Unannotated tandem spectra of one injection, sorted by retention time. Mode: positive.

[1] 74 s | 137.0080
strong (>30%): 97.9927 106.9974 116.0031
medium (5-30%): 89.9786 90.9801 91.9853 98.9603 99.9853 100.0065 100.9342 105.9769 106.0322 106.9092 106.9593 106.9771 107.9945 109.0070 114.9848 115.0029 115.0349 115.9676 116.9277 116.9653 117.0012 125.0097 127.9840 131.0055 131.9984 134.9163 134.9452 134.9788 135.0411

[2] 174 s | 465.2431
strong (>30%): 412.2841 430.2911 448.3045 463.1925
medium (5-30%): 143.0864 162.0573 167.0925 209.1328 214.1800 225.0781 226.0800 234.0773 253.1072 254.0423 262.0900 268.1732 289.1010 299.1501 307.1436 330.2011 333.1187 337.2487 340.1856 347.1446 349.1277 371.9560 372.1364 377.1524 381.1715 385.2393 405.1163 413.2799 421.1863 430.0298 431.3041 463.6582

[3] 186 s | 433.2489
strong (>30%): 431.2025
medium (5-30%): 77.0568 131.0805 143.0649 194.1054 197.0643 203.0636 203.1033 220.1109 248.1317 271.1288 276.1288 281.1557 290.1237 291.2062 294.0800 297.1600 298.1936 302.1801 315.1565 335.1227 338.9786 341.3868 345.1765 358.0198 385.1654 387.1713 391.6567 393.0642 394.2608 399.1807 402.1249 415.2069 417.2062 418.2325 431.1411

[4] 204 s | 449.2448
strong (>30%): 167.0667 317.1366 363.1472 403.1688 447.1971
medium (5-30%): 193.0812 209.0794 223.0984 235.0886 245.1166 248.0850 249.1111 259.0944 263.1273 265.1031 275.1234 287.1275 288.1312 291.1188 305.1302 318.1394 343.1548 345.1590 357.1725 364.1534 367.8066 385.1730 388.8868 391.2045 401.1594 405.1871 415.2020 417.2256 431.2096 433.2155 446.1700

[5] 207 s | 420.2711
strong (>30%): 167.0654 219.0368 249.2493 287.1684 303.1206 315.1876 332.1920 373.1956 374.1934 417.2293 418.2333
medium (5-30%): 110.0352 111.0396 119.0811 157.1015 164.0825 168.8518 170.1163 193.0820 194.0889 216.1478 227.1076 251.0058 254.9408 277.1553 284.1475 305.1338 319.1445 331.1856 334.8760 341.1334 343.2286 349.1935 377.1910 380.8801 401.2289

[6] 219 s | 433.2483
strong (>30%): 301.1406 331.1839 387.1732 389.1898 431.2036
medium (5-30%): 137.0587 149.0594 167.0620 168.0770 179.0694 191.0997 206.0887 210.0852 219.0994 222.0877 229.0750 231.0997 232.1092 249.1089 265.0991 279.1234 287.1260 291.1241 303.1549 305.1463 330.1397 331.1490 345.1638 349.1748 359.1550 370.1759 385.1589 399.2071 401.2200 406.0027 414.1933

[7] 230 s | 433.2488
strong (>30%): 165.0866 167.0668 181.0740 185.0651 219.0976 248.2386 249.1116 259.0891 273.1028 289.1380 301.1403 303.1503 304.3399 317.1340 371.1776 385.1597 386.1649 387.1754 389.1888 391.0430 394.2139 397.1972 400.2182 401.2267 415.2112 417.2246 431.2006
medium (5-30%): 161.0908 177.0469 205.0842 255.1296 258.1992 290.1425 294.0940 299.1985 406.1989

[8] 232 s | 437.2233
strong (>30%): 91.0483 175.1028 177.0970 193.0779 197.0419 197.1313 205.1308 207.0979 219.0952 229.8783 249.1211 253.1012 279.1711 295.0911 303.1563 306.1512 315.1210 331.1492 332.8898 342.4172 349.1587 349.2511 352.0864 359.1805 359.7353 360.3887 361.8676 389.1899 390.1939 400.0599 401.2247 434.2147 435.2318
medium (5-30%): 47.9806 109.0642 150.0985

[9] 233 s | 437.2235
strong (>30%): 219.0945 434.2061 435.2276
medium (5-30%): 120.0537 133.0658 154.9903 175.0736 180.0632 181.9638 193.0804 194.1828 195.1075 201.1279 205.1134 210.1093 215.1301 241.1115 243.0484 243.0781 250.0727 291.1141 305.1676 321.1287 325.2100 326.9100 335.1011 335.1339 341.3716 345.8359 350.1604 389.1881 397.1466 401.2383 418.2400 425.2255 435.0833

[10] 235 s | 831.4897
strong (>30%): 437.1923 438.1946
medium (5-30%): 118.9854 237.1290 281.0721 283.1348 291.7226 311.0989 329.9981 347.3741 349.1347 360.2299 370.1726 391.1486 414.2082 415.2070 417.2283 431.1320 439.1971 454.8198 610.7405 624.8199 642.1882 663.7168 665.8311 669.5032 696.9666 717.4079 731.8474 828.4971
weak (<5%): 155.0598 250.1013 373.2079 419.2391 593.1802 623.9694

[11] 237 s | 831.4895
strong (>30%): 437.1893
medium (5-30%): 135.1149 203.0691 226.9483 288.9137 298.8262 316.1606 317.2480 318.8560 333.1973 338.3922 360.2941 373.2386 399.2173 415.2037 417.2225 420.9925 438.1989 439.1919 453.1639 478.2307 495.1974 497.2059 505.2267 515.0404 620.8558 665.0865 734.3909 746.7133 747.6818 747.8069 757.2200
weak (<5%): 335.8596 343.1615 407.8485 418.2246

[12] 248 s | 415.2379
strong (>30%): 119.0841 158.0735 213.0900 213.1296 259.1236 283.1228 300.1614 319.1586 327.1593 328.1694 332.1545 341.1718 345.1641 346.1586 369.1649 371.1806 397.1910 399.2140 413.1956 413.2684
medium (5-30%): 110.1082 169.0612 189.0530 205.0426 208.9428 216.1038 219.0966 228.1195 247.0896 297.1120 308.0873 329.1330 333.2170 355.1896 369.2170 391.7944

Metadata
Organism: Cyanobacteria
Instrument: maXis
Preparation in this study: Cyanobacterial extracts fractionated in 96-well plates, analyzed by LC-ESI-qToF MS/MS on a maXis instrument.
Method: LC-ESI-qToF MS/MS, maXis
Title: Cyanobacteria
